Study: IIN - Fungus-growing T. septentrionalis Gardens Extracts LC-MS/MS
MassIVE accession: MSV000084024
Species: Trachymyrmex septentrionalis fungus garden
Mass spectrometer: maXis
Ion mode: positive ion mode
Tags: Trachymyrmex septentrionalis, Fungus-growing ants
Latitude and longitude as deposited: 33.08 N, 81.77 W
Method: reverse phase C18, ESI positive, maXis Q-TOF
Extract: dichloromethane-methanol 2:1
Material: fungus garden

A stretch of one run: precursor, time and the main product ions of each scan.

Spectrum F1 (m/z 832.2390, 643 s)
[(355.072, 100),(299.060, 42),(221.086, 30),(239.110, 30),(431.084, 24),(301.055, 24),(706.523, 21),(357.064, 20),(281.045, 17),(356.058, 16),(489.063, 16),(173.080, 15),(577.115, 15),(167.051, 15),(766.985, 15),(215.167, 15),(235.968, 14),(490.052, 14),(768.058, 14),(149.049, 13),(241.075, 13),(575.491, 13)]

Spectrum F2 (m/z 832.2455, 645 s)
[(355.067, 100),(281.051, 40),(221.081, 32),(357.066, 31),(299.067, 30),(239.097, 28),(356.067, 27),(222.087, 17),(416.033, 17),(341.014, 15),(391.278, 15),(439.216, 14),(295.097, 14),(240.094, 13),(121.101, 13),(720.157, 13),(167.059, 12),(300.084, 12),(226.952, 12),(207.035, 11),(226.044, 11),(576.253, 11)]

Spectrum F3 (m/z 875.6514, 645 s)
[(875.662, 100),(873.072, 35),(873.585, 28),(843.609, 24),(873.907, 18),(221.084, 17),(117.958, 17),(239.102, 17),(700.960, 16),(146.990, 16),(272.148, 16),(461.212, 14),(872.559, 14),(166.083, 13),(675.382, 13),(147.066, 12),(618.471, 11),(593.272, 10),(441.242, 10),(873.632, 9),(527.128, 8),(567.192, 7)]

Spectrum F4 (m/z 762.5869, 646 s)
[(762.591, 100),(538.335, 35),(650.472, 26),(494.348, 19),(606.482, 15),(120.967, 15),(651.473, 15),(184.072, 11),(336.219, 11),(362.184, 10),(622.506, 8),(352.143, 7),(706.526, 7),(719.467, 6),(302.181, 6),(164.007, 6),(316.129, 6),(474.314, 6),(650.558, 6),(155.107, 5),(306.155, 5),(539.363, 5)]

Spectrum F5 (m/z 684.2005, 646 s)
[(341.018, 100),(359.025, 74),(355.071, 54),(342.022, 36),(221.098, 35),(239.098, 35),(221.087, 33),(360.033, 29),(361.032, 28),(226.040, 23),(281.054, 23),(401.983, 23),(299.064, 22),(343.018, 19),(430.092, 19),(604.068, 17),(153.096, 17),(285.009, 17),(149.046, 16),(279.930, 15),(429.086, 15),(505.355, 15)]

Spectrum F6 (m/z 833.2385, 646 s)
[(355.067, 100),(831.599, 63),(281.048, 35),(299.059, 35),(356.069, 34),(239.092, 31),(391.280, 29),(167.053, 28),(719.463, 21),(225.041, 20),(221.081, 18),(131.033, 16),(265.072, 16),(415.037, 16),(379.222, 15),(147.073, 14),(418.984, 14),(356.104, 14),(697.369, 13),(149.043, 12),(721.508, 12),(383.002, 11)]

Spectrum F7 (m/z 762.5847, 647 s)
[(762.584, 100),(650.461, 33),(651.469, 22),(538.339, 18),(606.478, 12),(306.124, 10),(164.007, 9),(494.350, 8),(621.477, 8),(101.070, 7),(539.331, 7),(599.492, 6),(520.336, 6),(120.963, 6),(492.341, 5),(390.191, 5),(344.186, 5),(98.072, 5),(447.253, 5),(419.265, 5),(600.493, 5),(392.197, 5)]

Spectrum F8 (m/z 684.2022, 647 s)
[(341.018, 100),(429.091, 59),(225.040, 52),(221.082, 50),(359.028, 47),(281.052, 44),(355.071, 41),(239.095, 36),(361.032, 27),(430.079, 26),(356.067, 25),(299.062, 25),(149.042, 22),(285.010, 19),(147.066, 19),(342.014, 17),(168.058, 17),(371.102, 15),(343.019, 15),(400.993, 14),(360.027, 14),(431.086, 14)]

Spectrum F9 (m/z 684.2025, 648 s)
[(341.017, 100),(359.028, 85),(429.088, 62),(239.096, 55),(149.044, 53),(355.067, 47),(299.063, 34),(343.019, 33),(207.032, 32),(225.042, 32),(221.082, 31),(356.068, 30),(342.012, 29),(285.007, 29),(281.051, 27),(357.070, 21),(167.056, 21),(300.063, 17),(361.028, 16),(360.029, 16),(223.064, 16),(267.000, 14)]

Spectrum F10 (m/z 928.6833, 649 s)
[(928.688, 100),(926.648, 20),(868.681, 12),(756.566, 11),(817.595, 10),(307.187, 10),(267.025, 9),(255.117, 9),(907.528, 9),(569.720, 9),(926.744, 9),(731.015, 8),(890.985, 8),(360.149, 8),(642.430, 7),(663.122, 7),(305.138, 7),(599.497, 7),(754.524, 6),(889.088, 6),(335.179, 6),(362.161, 6)]

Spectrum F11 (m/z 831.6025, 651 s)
[(831.604, 100),(757.474, 29),(285.091, 29),(549.348, 29),(721.484, 27),(239.102, 27),(288.104, 27),(339.155, 27),(828.663, 26),(495.364, 25),(200.102, 23),(265.071, 23),(599.485, 23),(828.623, 23),(299.077, 22),(285.063, 22),(267.081, 22),(730.568, 21),(790.132, 21),(738.919, 21),(519.367, 20),(554.275, 20)]

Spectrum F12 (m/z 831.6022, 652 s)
[(831.594, 100),(265.068, 22),(576.296, 16),(690.483, 15),(267.093, 14),(249.066, 14),(719.465, 13),(219.064, 12),(355.062, 11),(239.996, 10),(382.955, 10),(258.013, 10),(523.305, 10),(223.086, 10),(694.978, 9),(721.492, 9),(765.007, 9),(609.365, 9),(220.069, 9),(827.613, 9),(829.111, 9),(460.292, 9)]

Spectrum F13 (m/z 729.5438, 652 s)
[(685.439, 100),(686.436, 62),(727.960, 31),(119.954, 24),(575.354, 22),(251.180, 22),(646.421, 21),(706.142, 21),(413.331, 20),(187.005, 20),(461.013, 20),(727.463, 19),(726.581, 18),(627.501, 18),(727.684, 18),(541.223, 17),(571.444, 16),(527.296, 15),(441.005, 15),(687.278, 15),(560.958, 14),(243.019, 13)]

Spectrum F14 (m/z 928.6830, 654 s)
[(928.677, 100),(926.705, 12),(798.482, 11),(696.504, 11),(254.112, 9),(337.167, 9),(879.983, 9),(331.178, 8),(565.144, 8),(469.213, 7),(843.615, 7),(617.355, 7),(927.168, 7),(637.498, 7),(793.389, 7),(793.420, 6),(217.089, 6),(859.118, 6),(815.565, 6),(881.025, 6),(802.996, 5),(868.645, 5)]

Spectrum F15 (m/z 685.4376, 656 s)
[(685.432, 100),(147.108, 23),(341.013, 23),(682.290, 18),(158.971, 17),(667.499, 17),(359.034, 16),(174.063, 15),(683.442, 15),(682.600, 15),(221.871, 15),(396.928, 15),(373.050, 14),(545.363, 13),(505.323, 13),(682.991, 13),(520.298, 11),(333.134, 10),(299.071, 10),(546.973, 10),(239.092, 9),(344.038, 9)]

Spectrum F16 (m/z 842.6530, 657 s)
[(842.643, 100),(840.650, 30),(351.218, 20),(763.858, 14),(352.101, 12),(417.261, 12),(305.222, 12),(740.428, 12),(760.985, 12),(360.240, 11),(618.418, 10),(788.528, 10),(839.203, 10),(244.845, 10),(237.037, 10),(785.584, 9),(236.025, 9),(493.392, 9),(838.619, 9),(281.004, 9),(307.263, 9),(589.432, 9)]

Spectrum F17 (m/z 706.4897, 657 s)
[(706.486, 100),(686.077, 17),(343.008, 16),(640.968, 16),(703.424, 16),(409.225, 15),(613.418, 14),(362.405, 14),(477.018, 14),(703.517, 14),(663.366, 14),(495.026, 13),(501.012, 12),(704.107, 12),(380.361, 11),(451.053, 11),(663.958, 11),(552.387, 11),(554.897, 11),(603.542, 11),(704.539, 10),(538.227, 10)]

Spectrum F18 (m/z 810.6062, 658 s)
[(236.032, 100),(138.049, 24),(597.501, 18),(667.779, 16),(237.037, 15),(729.979, 13),(583.296, 12),(706.815, 11),(512.579, 11),(666.006, 11),(561.123, 10),(161.131, 9),(743.459, 9),(601.536, 8),(747.043, 8),(808.022, 8),(487.282, 8),(664.326, 8),(564.875, 7),(465.134, 7),(745.581, 7),(575.489, 7)]

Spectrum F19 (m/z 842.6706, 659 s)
[(236.003, 100),(339.187, 96),(305.177, 81),(624.270, 80),(120.960, 67),(722.099, 65),(675.418, 63),(840.732, 63),(401.450, 61),(773.453, 61),(771.142, 58),(840.789, 58),(633.934, 57),(840.360, 57),(306.936, 56),(375.864, 54),(822.457, 54),(807.977, 54),(249.924, 53),(801.060, 52),(236.033, 49),(619.427, 49)]

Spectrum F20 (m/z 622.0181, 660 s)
[(539.987, 100),(540.026, 76),(540.076, 68),(373.990, 54),(331.966, 47),(414.031, 40),(456.077, 34),(393.911, 34),(478.060, 33),(541.147, 32),(372.934, 30),(540.990, 30),(413.935, 27),(611.441, 27),(269.997, 26),(288.968, 26),(558.042, 26),(141.120, 26),(413.995, 26),(455.978, 26),(394.059, 25),(558.012, 25)]

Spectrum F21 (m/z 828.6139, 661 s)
[(391.287, 100),(392.286, 26),(222.156, 22),(576.436, 22),(267.043, 21),(133.106, 20),(223.159, 18),(480.345, 18),(746.551, 17),(354.203, 17),(493.284, 16),(576.241, 16),(764.012, 16),(547.247, 15),(242.982, 15),(420.900, 15),(576.308, 15),(575.366, 14),(207.137, 14),(739.570, 14),(391.255, 13),(575.433, 13)]

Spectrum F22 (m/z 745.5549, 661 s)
[(633.432, 100),(743.580, 97),(743.148, 58),(700.997, 51),(513.436, 40),(200.952, 39),(197.012, 37),(555.656, 35),(265.259, 34),(216.929, 33),(573.271, 33),(634.440, 32),(603.517, 30),(488.992, 29),(605.556, 29),(600.519, 29),(471.353, 28),(223.065, 28),(316.984, 27),(678.970, 27),(660.964, 24),(674.994, 24)]

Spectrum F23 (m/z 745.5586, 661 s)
[(745.557, 100),(633.428, 27),(634.442, 16),(521.312, 16),(635.444, 7),(743.568, 6),(522.305, 5),(409.184, 5),(522.225, 4),(743.524, 4),(479.050, 3),(579.385, 3),(725.811, 2),(220.972, 2),(230.994, 2),(600.486, 2),(410.179, 2),(629.373, 2),(321.056, 2),(392.177, 2),(661.834, 2),(353.230, 2)]

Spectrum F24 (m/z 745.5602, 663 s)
[(745.555, 100),(633.435, 40),(521.304, 24),(725.143, 23),(463.282, 13),(698.540, 12),(321.139, 11),(522.327, 10),(701.371, 10),(477.328, 10),(742.640, 10),(635.399, 10),(741.642, 10),(355.202, 9),(355.227, 9),(679.414, 8),(681.428, 8),(413.157, 8),(165.029, 8),(339.074, 8),(383.006, 8),(657.282, 7)]

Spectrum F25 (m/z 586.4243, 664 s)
[(586.418, 100),(307.065, 10),(226.960, 10),(584.293, 9),(236.060, 8),(331.279, 8),(183.192, 8),(222.093, 8),(493.977, 8),(351.007, 7),(477.070, 7),(584.496, 7),(583.278, 7),(584.601, 6),(382.978, 6),(463.835, 6),(297.274, 6),(283.107, 6),(505.066, 5),(583.385, 5),(519.170, 5),(315.195, 5)]

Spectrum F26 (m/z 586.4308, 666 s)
[(586.430, 100),(191.910, 11),(584.283, 10),(515.216, 10),(408.045, 9),(584.231, 9),(344.849, 9),(501.019, 8),(571.417, 7),(315.178, 7),(514.997, 7),(579.654, 7),(362.343, 7),(255.931, 7),(519.259, 6),(378.974, 6),(543.998, 5),(575.717, 5),(567.375, 5)]

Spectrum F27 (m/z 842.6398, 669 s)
[(842.641, 100),(730.518, 34),(840.627, 33),(775.189, 10),(568.211, 9),(731.511, 9),(207.137, 8),(840.295, 8),(787.634, 8),(840.683, 8),(279.111, 8),(299.233, 8),(839.320, 8),(728.625, 7),(246.142, 7),(356.106, 7),(840.766, 6),(337.150, 6),(497.930, 6),(361.128, 5),(618.414, 5),(709.009, 5)]

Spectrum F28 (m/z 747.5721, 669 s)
[(745.559, 100),(747.570, 76),(633.433, 40),(521.306, 22),(635.447, 20),(634.447, 15),(635.411, 6),(632.441, 5)]

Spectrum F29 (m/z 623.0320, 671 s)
[(540.003, 100),(623.034, 87),(477.983, 45),(558.022, 32),(455.983, 27),(351.955, 17),(457.975, 17),(393.971, 16),(415.973, 15),(413.971, 12),(395.959, 11),(475.992, 11),(541.051, 11),(352.016, 11),(336.943, 10),(171.952, 10),(289.950, 10),(274.926, 10),(427.848, 10),(541.008, 9),(358.222, 9),(288.990, 8)]

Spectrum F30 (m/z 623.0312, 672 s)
[(623.037, 100),(477.990, 56),(540.012, 52),(455.985, 33),(351.968, 25),(558.023, 24),(393.971, 24),(289.943, 17),(541.005, 16),(274.931, 15),(414.988, 13),(329.955, 13),(353.950, 12),(290.915, 12),(331.945, 11),(332.039, 10),(105.983, 10),(415.971, 10),(269.936, 9),(456.992, 9),(125.987, 9),(270.008, 9)]

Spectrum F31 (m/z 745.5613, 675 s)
[(745.559, 100),(633.436, 27),(634.435, 13),(521.307, 9),(635.429, 7),(522.307, 4),(743.520, 2),(190.967, 2),(726.158, 2),(167.073, 2),(726.492, 2),(236.240, 2),(330.133, 2),(523.354, 2),(663.971, 2),(743.594, 2),(281.047, 2),(149.133, 2),(636.437, 2),(481.135, 2),(616.423, 2),(331.112, 1)]

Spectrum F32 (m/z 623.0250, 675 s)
[(539.985, 100),(478.004, 59),(478.063, 57),(540.106, 46),(393.994, 42),(415.946, 38),(391.891, 30),(393.938, 29),(476.048, 26),(540.041, 26),(229.063, 26),(477.949, 25),(558.006, 24),(558.090, 24),(580.916, 24),(415.996, 22),(331.384, 20),(117.955, 20),(246.942, 20),(123.107, 20),(205.034, 20),(267.168, 20)]

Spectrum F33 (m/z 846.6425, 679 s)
[(846.639, 100),(604.446, 9),(775.042, 9),(184.977, 8),(844.528, 8),(609.418, 7),(492.259, 7),(547.018, 7),(708.149, 6),(731.557, 6),(766.470, 5),(640.993, 5),(826.885, 5),(844.682, 5),(379.254, 5),(273.025, 5),(605.483, 5),(627.523, 5),(736.527, 5),(499.028, 4),(605.431, 4),(844.642, 4)]

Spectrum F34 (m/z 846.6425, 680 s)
[(846.644, 100),(844.050, 10),(236.033, 7),(739.984, 7),(822.243, 6),(843.516, 6),(717.417, 6),(844.003, 6),(734.557, 6),(548.980, 6),(734.518, 6),(661.448, 5),(801.261, 5),(397.145, 4),(611.961, 4),(429.308, 4),(673.513, 4),(713.473, 3),(844.525, 3),(834.265, 3),(843.584, 3),(591.277, 3)]

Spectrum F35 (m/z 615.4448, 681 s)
[(615.441, 100),(607.392, 19),(305.909, 18),(329.246, 17),(440.992, 15),(449.011, 12),(329.091, 11),(505.048, 11),(547.226, 10),(548.307, 9),(523.363, 9),(613.403, 8),(306.892, 8),(483.162, 7),(547.005, 6)]

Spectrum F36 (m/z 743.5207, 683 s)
[(678.867, 100),(636.993, 82),(111.039, 76),(286.983, 76),(740.669, 73),(332.976, 65),(206.012, 64),(409.194, 64),(740.458, 64),(721.683, 61),(355.142, 61),(675.520, 61),(195.005, 60),(610.352, 59),(140.067, 57),(600.553, 50),(215.049, 49),(327.882, 48),(623.453, 47),(245.224, 45),(576.428, 45),(740.107, 34)]

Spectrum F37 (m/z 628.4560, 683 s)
[(628.447, 100),(307.039, 15),(273.130, 15),(626.299, 14),(233.152, 12),(217.100, 11),(561.375, 10),(590.957, 10),(626.510, 9),(580.226, 9),(498.797, 9),(584.979, 8),(471.320, 8),(619.742, 7),(522.363, 7),(563.810, 7),(625.263, 7)]

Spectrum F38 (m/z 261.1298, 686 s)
[(261.132, 100),(120.939, 13),(232.862, 10),(253.080, 9),(190.133, 7),(259.116, 4)]

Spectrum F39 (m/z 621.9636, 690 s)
[(539.964, 100),(540.034, 98),(539.908, 83),(478.013, 54),(408.137, 49),(496.358, 48),(489.206, 47),(578.865, 47),(493.160, 46),(393.905, 43),(541.041, 42),(353.968, 38),(395.969, 35),(493.961, 35),(478.885, 35),(455.932, 34),(619.424, 32),(580.043, 31),(477.985, 30),(337.204, 29),(539.858, 29),(477.942, 29)]

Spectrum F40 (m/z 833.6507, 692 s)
[(833.656, 100),(495.255, 19),(236.031, 19),(576.535, 16),(670.183, 14),(698.370, 14),(507.097, 14),(749.437, 13),(622.778, 11),(651.491, 11),(319.322, 11),(765.466, 9),(596.138, 8),(829.692, 8),(415.305, 6),(815.049, 6)]

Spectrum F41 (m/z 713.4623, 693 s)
[(713.463, 100),(115.964, 10),(643.544, 8),(317.172, 8),(377.310, 8),(265.258, 7),(465.027, 7),(625.330, 7),(553.406, 6),(482.104, 5),(579.008, 5)]

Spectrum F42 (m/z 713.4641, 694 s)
[(713.464, 100),(574.887, 12),(226.949, 12),(317.164, 9),(172.011, 8),(317.211, 7),(335.214, 7),(588.574, 7),(641.387, 7),(711.358, 7),(532.189, 7),(665.464, 7),(711.436, 7),(711.585, 6),(669.568, 6),(115.055, 6),(378.320, 6),(643.392, 5),(545.372, 5),(158.963, 5),(711.290, 4),(543.171, 4)]

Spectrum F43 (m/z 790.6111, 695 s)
[(722.621, 100),(723.616, 40),(420.272, 31),(724.644, 12),(421.276, 9),(724.721, 8),(313.274, 8),(722.435, 7),(724.410, 7),(551.041, 6),(403.248, 6),(459.973, 6),(720.437, 6),(185.076, 5),(787.459, 5),(575.532, 4),(722.727, 4),(789.032, 4),(723.450, 4),(724.489, 4),(713.500, 4)]

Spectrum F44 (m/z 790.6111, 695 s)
[(722.622, 100),(723.633, 60),(101.073, 16),(724.654, 12),(421.268, 9),(341.291, 9),(120.992, 8),(420.265, 8),(109.098, 7),(420.225, 6),(788.858, 6),(601.428, 6),(575.498, 6),(748.512, 5),(402.290, 5),(708.574, 5),(722.982, 5),(281.131, 4),(585.265, 4),(377.025, 4),(789.090, 4)]

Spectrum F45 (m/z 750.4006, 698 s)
[(709.396, 100),(709.441, 90),(711.361, 69),(709.495, 46),(711.423, 45),(710.427, 44),(711.309, 29),(711.485, 26),(710.327, 26),(712.455, 24),(710.362, 22),(710.484, 15),(713.506, 13),(710.269, 12),(565.369, 11),(679.585, 9),(712.346, 9),(712.396, 9),(716.994, 9),(408.313, 8),(135.076, 8),(713.456, 8)]

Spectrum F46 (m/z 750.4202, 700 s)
[(709.415, 100),(709.310, 67),(710.427, 62),(711.422, 56),(710.341, 21),(711.304, 17),(710.285, 13),(712.422, 8),(712.374, 8),(712.287, 6),(713.403, 6),(712.326, 6)]

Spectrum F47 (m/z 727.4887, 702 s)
[(727.482, 100),(685.429, 20),(725.450, 16),(317.018, 9),(725.068, 9),(245.065, 9),(441.283, 9),(725.841, 8),(211.958, 8),(344.175, 7),(469.006, 7),(660.398, 7),(594.996, 7),(724.828, 7),(725.360, 6),(553.338, 6),(303.150, 6),(569.398, 6),(709.013, 6),(177.087, 5),(427.256, 5),(724.634, 5)]

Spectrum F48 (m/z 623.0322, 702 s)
[(623.037, 100),(540.006, 90),(477.986, 54),(558.019, 41),(475.994, 31),(331.951, 30),(415.968, 26),(393.968, 22),(541.001, 18),(291.885, 18),(269.928, 18),(191.958, 18),(560.013, 15),(621.398, 15),(395.964, 14),(254.929, 13),(271.929, 12),(246.931, 11),(266.920, 11),(455.983, 11),(115.074, 11),(224.912, 11)]

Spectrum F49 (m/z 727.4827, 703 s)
[(727.490, 100),(725.495, 16),(685.410, 16),(115.966, 9),(685.377, 8),(569.421, 7),(686.452, 7),(631.439, 7),(725.169, 7),(724.828, 7),(454.310, 6),(223.963, 6),(566.412, 5),(164.004, 5),(687.463, 5),(685.454, 4),(580.212, 4),(525.007, 4),(567.401, 4),(724.041, 4),(339.169, 3),(656.110, 3)]

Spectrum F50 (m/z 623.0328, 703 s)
[(623.033, 100),(540.009, 74),(477.986, 34),(478.978, 17),(393.972, 15),(331.949, 14),(292.937, 13),(455.995, 13),(352.941, 12),(477.003, 12),(558.017, 12),(274.940, 11),(455.937, 11),(147.119, 11),(351.957, 10),(541.006, 10),(247.922, 10),(477.930, 10),(204.980, 9),(353.956, 9),(115.104, 9),(205.040, 9)]

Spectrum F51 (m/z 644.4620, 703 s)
[(644.469, 100),(269.955, 26),(575.005, 21),(389.258, 20),(642.337, 18),(469.000, 16),(642.532, 15),(342.998, 14),(641.553, 13),(298.984, 13),(580.027, 11),(227.201, 9)]

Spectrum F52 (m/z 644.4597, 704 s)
[(644.461, 100),(340.096, 17),(640.899, 15),(554.007, 15),(455.347, 15),(577.112, 14),(487.316, 13),(482.939, 12),(576.402, 12),(463.934, 11),(584.994, 10),(577.184, 10),(598.480, 8),(173.147, 7),(368.187, 6)]

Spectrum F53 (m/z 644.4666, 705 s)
[(525.006, 100),(289.103, 88),(117.960, 88),(469.154, 83),(552.418, 77),(236.174, 76),(508.012, 64),(507.322, 61),(618.033, 58),(504.958, 55),(562.982, 47),(601.341, 45),(472.391, 43),(629.267, 43),(600.993, 40),(505.360, 39),(641.473, 39),(306.995, 37),(500.935, 29)]

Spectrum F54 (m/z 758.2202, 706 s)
[(281.052, 100),(415.044, 62),(299.063, 51),(341.008, 46),(239.095, 37),(221.084, 34),(326.969, 32),(301.060, 30),(282.051, 30),(503.112, 27),(225.045, 25),(430.088, 25),(344.984, 23),(359.022, 19),(147.066, 19),(341.042, 19),(223.080, 18),(342.018, 17),(222.085, 17),(207.033, 16),(169.036, 15),(267.999, 15)]

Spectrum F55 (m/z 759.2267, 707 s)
[(299.062, 100),(281.055, 82),(149.044, 57),(359.028, 47),(341.026, 42),(355.069, 34),(415.036, 25),(430.090, 24),(361.045, 23),(429.095, 22),(241.092, 22),(416.031, 21),(301.056, 20),(300.065, 19),(504.110, 18),(417.029, 17),(225.047, 17),(756.988, 16),(147.071, 16),(360.027, 15),(357.067, 14),(344.974, 14)]

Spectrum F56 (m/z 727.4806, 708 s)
[(727.478, 100),(725.162, 6),(590.444, 4),(725.500, 4),(723.093, 4),(685.411, 4),(359.126, 3),(312.024, 3),(725.374, 3),(308.900, 3),(624.567, 3),(725.450, 2),(423.205, 2),(725.329, 2),(659.574, 2),(649.854, 2),(411.371, 2),(504.065, 2),(254.982, 2),(422.053, 2),(301.157, 2),(408.879, 2)]

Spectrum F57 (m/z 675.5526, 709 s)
[(675.558, 100),(365.030, 20),(244.182, 20),(563.441, 16),(341.030, 12),(211.045, 12),(579.472, 11),(673.453, 10),(372.049, 9),(673.534, 8),(467.093, 8),(301.182, 8),(510.303, 8),(672.607, 6),(641.919, 5)]

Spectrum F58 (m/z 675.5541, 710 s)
[(675.550, 100),(517.078, 12),(204.024, 12),(386.981, 9),(597.110, 8),(657.004, 8),(561.411, 7),(673.577, 7),(644.483, 6),(359.158, 5),(517.421, 4),(471.214, 3)]

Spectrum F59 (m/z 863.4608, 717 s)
[(727.472, 100),(728.493, 29),(729.483, 28),(841.594, 18),(197.051, 14),(560.275, 14),(236.082, 13),(514.394, 13),(843.222, 13),(795.552, 13),(860.611, 13),(695.355, 12),(251.006, 11),(415.048, 11),(297.077, 10),(697.299, 10),(802.641, 9),(860.088, 9),(860.665, 9),(728.610, 8),(820.569, 8),(795.217, 8)]

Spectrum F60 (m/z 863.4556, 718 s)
[(727.480, 100),(728.486, 42),(861.582, 12),(387.040, 10),(453.359, 8),(726.467, 7),(727.916, 7),(601.519, 7),(123.115, 6),(414.253, 6),(439.026, 6),(729.505, 6),(860.618, 6),(860.680, 5),(860.577, 5),(356.073, 5),(417.111, 5),(748.537, 5),(861.628, 5),(559.527, 4),(358.990, 4)]

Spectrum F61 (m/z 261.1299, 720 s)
[(261.130, 100),(259.191, 12),(167.070, 10),(241.162, 10),(202.075, 9),(256.869, 9),(187.998, 8),(218.138, 8),(185.115, 7),(169.977, 7),(220.866, 7),(203.870, 6)]

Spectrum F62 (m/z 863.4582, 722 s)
[(727.483, 100),(728.486, 32),(729.485, 18),(341.167, 12),(795.537, 10),(860.914, 10),(861.271, 9),(842.627, 9),(861.579, 9),(329.015, 8),(451.001, 8),(727.720, 7),(441.241, 6),(597.115, 6),(795.330, 6),(443.310, 6),(545.162, 6),(652.582, 6),(339.179, 6),(300.999, 6),(816.995, 5),(373.004, 5)]

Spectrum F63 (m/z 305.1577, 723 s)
[(305.156, 100),(129.987, 13),(264.149, 11),(303.126, 11),(155.202, 8)]
